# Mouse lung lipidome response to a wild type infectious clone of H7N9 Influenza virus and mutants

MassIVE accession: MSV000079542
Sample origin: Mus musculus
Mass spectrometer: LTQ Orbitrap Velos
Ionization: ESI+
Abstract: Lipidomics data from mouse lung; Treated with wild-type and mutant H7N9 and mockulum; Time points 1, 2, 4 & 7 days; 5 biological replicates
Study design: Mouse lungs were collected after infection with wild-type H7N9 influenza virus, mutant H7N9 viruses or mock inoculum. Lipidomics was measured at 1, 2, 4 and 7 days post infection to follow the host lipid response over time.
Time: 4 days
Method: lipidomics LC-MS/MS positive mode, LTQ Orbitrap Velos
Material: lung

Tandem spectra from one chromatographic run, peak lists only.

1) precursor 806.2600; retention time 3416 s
184.0311:14 237.0406:10 237.9777:4 239.0203:5 390.2681:3 391.3572:2 416.3233:3 417.3438:2 535.3286:2 664.6896:2 665.6539:17 746.5948:3 747.5844:7 757.1686:100 787.6976:4

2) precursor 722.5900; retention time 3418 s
184.0725:100 185.0762:25 186.0769:11 598.5511:5

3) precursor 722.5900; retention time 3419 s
184.0171:100 185.0169:29 185.9914:14 598.5990:26

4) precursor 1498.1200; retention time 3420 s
605.5704:27 718.8959:9 721.9123:18 722.7053:24 734.7192:17 735.6689:100 736.6168:5 738.6531:7 746.6354:37 748.6718:26 749.6498:48 750.6932:35 751.7322:14 752.6200:18 764.8711:23 775.8778:38 778.5944:5 779.7445:8 860.7677:28 871.5663:14 891.5015:9 898.2642:6 901.6888:16 919.7872:14 920.8362:16 921.6816:19 934.3378:15 963.8118:8 1020.9823:27 1310.3328:7 1314.9026:30 1335.8975:9 1426.0909:11 1435.4181:10 1437.8997:5 1439.2573:5

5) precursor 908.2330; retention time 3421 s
149.0441:10 184.0723:5 223.0623:15 225.0418:10 266.9984:6 281.0498:22 285.0079:36 297.0822:3 299.0603:29 305.9796:6 341.0160:21 355.0681:100 359.0268:40 371.1013:4 415.0348:5 429.0857:11

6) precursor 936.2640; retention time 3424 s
267.0454:13 281.0601:37 283.3042:22 297.0368:21 307.2092:12 311.3315:24 341.0665:47 355.1486:55 371.0651:65 429.1066:31 445.0811:70 458.1940:10 506.4474:11 519.1082:21 523.5015:12 583.7053:10 639.6044:18 640.6013:14 652.4384:16 653.7633:10 675.9325:14 753.8187:34 821.4753:11 841.6824:15 844.8256:17 848.8081:10 854.8362:17 872.9192:11 876.1953:59 876.8574:100 877.6295:82 900.7119:17 917.8506:54 918.7299:43 919.8927:14 926.7831:9

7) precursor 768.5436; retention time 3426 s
184.0401:2 627.6083:100 628.2836:4 708.6750:3 709.6169:43 725.5671:29

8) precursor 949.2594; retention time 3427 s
321.2186:20 346.1565:14 361.1681:15 370.2975:17 407.3923:27 511.4561:18 512.5315:27 561.3640:17 564.8705:18 569.9371:15 588.4590:55 589.4147:15 631.4766:17 653.2548:18 669.4777:16 676.8597:17 693.6079:16 730.5970:21 772.8574:14 775.8661:16 792.8107:16 806.7405:29 809.7745:15 843.8037:29 847.8423:17 867.8893:23 869.0675:24 875.6909:19 888.0320:25 889.7732:48 900.1943:22 913.7595:51 930.8070:83 931.9541:100 932.9303:31 940.2914:37

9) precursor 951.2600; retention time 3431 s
292.2592:9 316.2984:14 321.3600:7 340.3237:9 447.5345:5 485.3560:6 540.4163:19 554.5873:14 557.7513:22 582.6848:10 626.3728:21 634.2692:7 666.7546:13 712.2231:22 721.7278:6 728.8207:9 743.5897:6 768.7074:6 787.6427:12 792.8356:10 802.9872:11 810.0128:14 851.9712:13 853.9344:12 869.8866:15 891.7139:42 893.0140:13 893.7933:7 896.8431:7 904.4468:9 905.6310:7 917.7181:5 932.9437:100 933.9080:76

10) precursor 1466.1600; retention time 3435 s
718.6506:9 719.6198:10 720.6237:82 721.5288:3 732.6602:9 733.6088:3 734.6642:24 746.6456:100 747.7134:11 748.6293:14 760.7242:16 762.7414:2 903.6913:6 929.7910:6 1407.2756:8

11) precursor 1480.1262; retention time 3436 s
718.6210:5 719.6919:4 720.6674:54 721.6622:21 732.7417:3 734.6143:61 735.6217:4 745.7766:3 746.6786:100 747.6432:6 748.6637:15 759.7350:11 760.6707:44 761.6819:5 762.7029:9 774.7768:6 903.6539:20 904.7367:16 917.7295:10 929.7695:3 943.6212:4 1421.2451:6

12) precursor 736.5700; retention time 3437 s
124.9993:3 184.0724:100 185.0760:25 186.0768:11

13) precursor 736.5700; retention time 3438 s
183.9965:100 184.9916:31 185.9997:13 294.3435:3

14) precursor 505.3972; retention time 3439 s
153.1114:4 168.0068:4 203.1513:6 244.2316:5 253.2352:7 281.1359:15 282.0350:5 283.0689:6 283.9970:5 311.2820:4 333.3014:4 364.3689:12 365.3888:6 375.3270:5 377.4221:4 378.2815:4 391.3034:8 407.3207:7 415.3373:4 417.1928:4 431.5248:7 442.3380:8 445.5040:13 446.3567:11 447.3843:21 455.8892:4 459.5077:8 460.4240:40 469.5261:17 470.4270:11 477.5562:11 486.4460:7 487.5096:100 488.3741:31 489.1396:9 497.1495:12

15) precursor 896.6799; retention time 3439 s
184.0785:4 306.1490:4 314.2117:16 356.1809:4 432.7707:4 456.4785:4 490.3259:9 564.3578:4 566.4657:5 589.8005:3 601.7191:5 611.5801:4 639.6691:4 663.5581:4 702.5590:24 709.6002:4 710.7456:12 711.7166:100 713.6205:5 755.7351:6 767.7212:4 773.8214:4 798.7876:8 809.4209:11 815.8125:7 819.5708:6 825.7959:4 833.9072:6 836.6062:26 837.6674:19 838.7083:57 839.9434:4 840.6792:4 861.6573:5 878.6670:70 879.6761:24

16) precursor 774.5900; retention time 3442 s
184.0264:100 185.0257:7 237.0175:7 385.2638:2 390.2682:6 414.2807:2 632.7108:2 633.5999:21 650.6272:35 651.5876:4 731.5791:39

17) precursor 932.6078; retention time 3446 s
305.2225:13 306.0074:7 311.3842:7 312.1931:7 330.1850:8 351.1492:10 367.2406:8 490.4441:9 519.8735:8 594.5824:17 618.2505:12 627.6156:63 632.4413:9 635.5002:8 641.7841:13 650.0020:8 651.8198:7 662.6364:8 700.6212:7 736.9667:12 748.6886:10 749.7306:8 768.5718:8 771.8103:8 784.8167:7 797.5061:11 818.8610:7 830.9272:9 832.6342:11 833.8395:13 869.6370:25 872.6613:43 873.7162:11 887.7168:47 888.7223:9 914.8066:100

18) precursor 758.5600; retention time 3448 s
184.0227:100 281.0276:3 503.1570:2 574.5640:5 575.5115:3 596.6361:6 617.6029:16 697.6487:4 698.5442:40 699.5411:29 740.7334:3

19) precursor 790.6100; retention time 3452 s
184.0241:100 185.0049:23 185.9816:9 385.2814:9 406.3058:22 605.5676:95 649.5858:25 731.6593:2 746.9208:2 747.5563:16 772.6461:7 773.6622:2

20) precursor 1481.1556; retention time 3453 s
718.6625:4 719.7700:9 720.6626:100 721.6031:5 722.6356:2 734.6953:17 735.6504:5 736.6537:3 746.6677:5 747.7636:11 748.7386:8 760.6666:2 761.7097:4 762.6681:71 763.6488:7 764.6475:4 776.6949:15 903.7930:4 945.6929:12 1423.2721:7

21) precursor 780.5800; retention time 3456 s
266.2811:5 364.2589:100 365.0948:3 387.3302:4 388.3060:8 389.3281:10 390.2756:57 391.3092:26 392.2858:26 393.2948:18 394.2996:8 417.3233:61 418.2828:5 599.6951:2 638.7644:2 639.5990:92 640.3058:4 721.5071:8 761.6227:3 762.6206:34

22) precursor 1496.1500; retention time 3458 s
733.8768:6 734.6299:89 735.6909:3 748.6278:16 762.6178:100 763.6995:4 776.6587:15 917.6675:6 945.7134:8 1437.1365:7

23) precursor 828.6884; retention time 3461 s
104.1067:2 124.9993:3 146.9812:3 184.0723:100 185.0762:10 264.2686:3 282.2771:4 300.2895:4 309.2775:8 645.4829:5 648.6255:13

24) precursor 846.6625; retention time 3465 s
183.9985:14 562.2355:3 564.2943:4 660.6598:3 661.6650:34 663.5712:4 705.6294:100 706.6786:2 786.7877:7 787.6044:38 788.6412:13 802.5931:3 803.7019:12 828.0972:2 828.7136:14 829.7324:3 846.6663:9

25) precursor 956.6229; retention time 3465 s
112.1105:3 142.1308:4 177.9631:4 184.0719:9 210.1743:4 216.1418:4 252.2684:13 253.2725:9 264.2675:100 265.2710:67 266.2750:13 282.2789:7 283.2811:7 302.0110:5 356.2477:3 359.8250:4 394.4831:4 454.6577:3 533.8212:4 624.9122:4 749.4582:4 825.3975:4

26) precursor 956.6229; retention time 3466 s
264.2700:42 265.2260:30 266.1708:13 282.3466:5 537.5424:2 596.4368:2 601.8071:2 602.6697:9 612.7202:29 613.7537:63 614.6841:100 615.7947:7 616.6833:14 630.6912:24 631.6454:52 632.6875:97 633.6494:3 672.3605:2 674.6617:2 773.6711:5 794.7246:16 810.8419:7 896.6902:5 898.2893:4 898.9227:2 900.5668:4 938.2104:3 938.9908:16

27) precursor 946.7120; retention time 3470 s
604.5822:8 629.7669:3 721.9117:2 742.7957:3 762.7505:15 763.6694:100 764.7345:4 770.7450:2 777.7303:3 784.7207:28 810.5854:12 816.9841:2 844.7373:2 861.6371:5 883.9546:3 887.3732:6 902.2417:3 928.7384:53 929.8896:5

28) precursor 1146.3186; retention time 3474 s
267.0984:3 281.1217:8 282.0822:3 341.0127:7 342.0815:3 355.0811:20 356.1714:8 371.1045:5 372.1230:2 429.1334:20 430.1308:13 445.2466:6 446.2796:2 503.1786:9 504.2165:8 578.1411:2 873.6050:2 1095.9819:3 1110.1659:3 1111.1948:6 1112.3197:100

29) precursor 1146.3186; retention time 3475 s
266.9843:6 280.9611:8 324.9617:3 340.9830:11 355.0359:36 371.0242:7 429.0606:38 445.1374:8 503.0840:18 519.1802:3 577.1871:4 651.2443:2 873.1862:3 1094.8817:3 1109.5115:3 1111.1798:100 1111.9100:3

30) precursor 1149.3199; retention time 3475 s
251.9866:3 267.0669:4 281.0030:10 281.9850:4 283.0608:2 324.9612:3 341.0488:8 342.1011:5 343.0817:6 343.9771:2 355.1309:20 356.0520:17 357.1527:13 358.1125:5 371.1729:3 372.1638:2 429.0829:16 430.1115:15 431.1142:17 432.1834:10 445.2069:5 446.1765:3 447.2778:4 503.2367:4 504.1927:5 505.1898:6 506.2125:4 743.2250:3 1098.3839:4 1112.3962:5 1113.5920:24 1114.2958:100 1131.0251:3

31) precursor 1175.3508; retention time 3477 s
266.9499:8 268.1263:12 281.0564:48 281.9839:18 324.9547:10 339.0958:7 341.0666:29 342.9728:21 355.1259:100 356.0331:57 357.1041:38 371.1297:12 372.0971:33 429.0018:100 430.1241:63 431.1567:31 446.1919:14 447.1605:9 503.1819:23 504.2206:14 505.1454:30 519.3579:8 577.0005:12 651.4256:9 743.0376:12 762.4607:8 780.7311:10 839.6534:7 862.1322:9 895.4006:8 1033.9762:12 1041.7240:13 1047.5094:17 1095.2518:8 1111.7612:9 1113.2384:95

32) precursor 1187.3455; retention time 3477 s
389.0679:16 478.4435:9 506.5014:27 553.3720:12 573.2103:13 626.3602:11 678.9963:24 762.7587:24 764.6746:8 768.6277:15 778.7611:7 794.3944:58 805.2291:51 806.5586:100 807.1666:34 811.7172:9 814.4783:10 858.9016:23 872.7356:26 873.9854:46 898.4301:52 899.6111:49 918.2327:64 948.6021:16 970.8865:12 1005.9500:26 1032.6676:8 1041.9067:22 1045.3250:40 1058.8361:27 1110.9860:19 1127.0618:25 1152.1671:21 1170.3295:15 1170.9336:22 1177.0172:24

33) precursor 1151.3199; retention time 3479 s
266.9630:1 281.1194:3 282.0812:2 283.0355:2 284.0878:1 341.0647:2 342.0281:1 343.0280:5 344.0572:1 355.0649:6 356.0623:5 357.0039:7 358.1094:3 373.0963:1 374.0295:2 429.0279:5 430.1085:6 431.0573:8 432.0777:6 433.2030:3 446.1866:2 447.1894:1 448.1323:1 449.0943:1 503.2734:2 504.1378:3 505.1263:3 506.1984:2 1099.9697:4 1115.5513:19 1116.2725:55 1151.3081:100

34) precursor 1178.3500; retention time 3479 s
267.0209:20 268.0013:10 281.0594:24 282.0228:15 283.1483:10 329.0521:8 341.1005:14 342.0544:19 343.0809:25 344.0448:22 355.2418:38 356.0940:33 357.0309:48 359.0584:8 370.9928:20 372.2332:22 373.2047:22 429.1768:30 430.1320:40 431.1519:45 431.9892:17 433.2037:11 445.2702:7 447.3332:12 488.4755:7 503.1843:10 504.1909:18 505.1371:21 506.2876:21 521.1167:10 654.1765:11 853.4471:7 874.1707:7 877.4188:9 1115.2404:100 1160.9702:10

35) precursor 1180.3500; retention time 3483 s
281.0367:17 282.0926:25 342.0905:20 345.0152:17 355.2183:15 356.1827:61 357.0685:47 358.1390:44 359.0688:43 360.1469:18 371.2700:12 373.1899:22 406.4376:13 417.1535:16 429.2120:34 430.1820:18 431.0381:50 432.0962:12 433.0516:32 447.3312:14 478.3407:13 506.1859:39 507.1894:31 523.2854:19 652.8463:12 759.6937:12 784.7944:25 789.7360:14 800.3564:30 865.9211:20 1117.1630:100 1122.8114:14 1137.2661:14 1145.0747:18 1161.7765:12 1163.0975:24

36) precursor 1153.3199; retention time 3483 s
357.1251:1 358.1223:1 359.1203:1 429.2507:1 431.1635:1 432.1656:1 433.1656:1 506.2070:1 1117.4417:2 1118.3209:7 1153.3204:100

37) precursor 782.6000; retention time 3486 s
184.0237:17 264.2739:2 364.2615:2 365.2575:2 389.2943:8 390.3047:16 391.3424:10 392.3076:28 393.3119:33 394.2976:16 590.6517:3 598.6499:2 599.6151:12 602.6161:49 604.6667:5 620.6284:19 641.6536:16 722.6019:60 723.5674:100 724.6030:2 763.6423:9 764.6112:16

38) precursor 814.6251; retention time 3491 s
184.0207:100 185.0125:13 186.0154:7 629.6260:27 754.6401:4 755.6472:3 771.6207:2 795.8461:6 796.7872:9

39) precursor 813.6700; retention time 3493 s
184.0081:100 185.0045:19 185.9837:5 628.6588:5 629.6050:3 752.7329:4 753.5961:24 754.5837:12 794.7654:7 795.7924:22

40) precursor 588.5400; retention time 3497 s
262.2727:48 280.3177:5 313.2752:23 314.2921:60 315.3319:31 326.3728:3 525.5386:3 551.7102:2 552.8674:6 553.6129:100 554.6317:2 558.6568:13 570.6208:68 571.5720:44
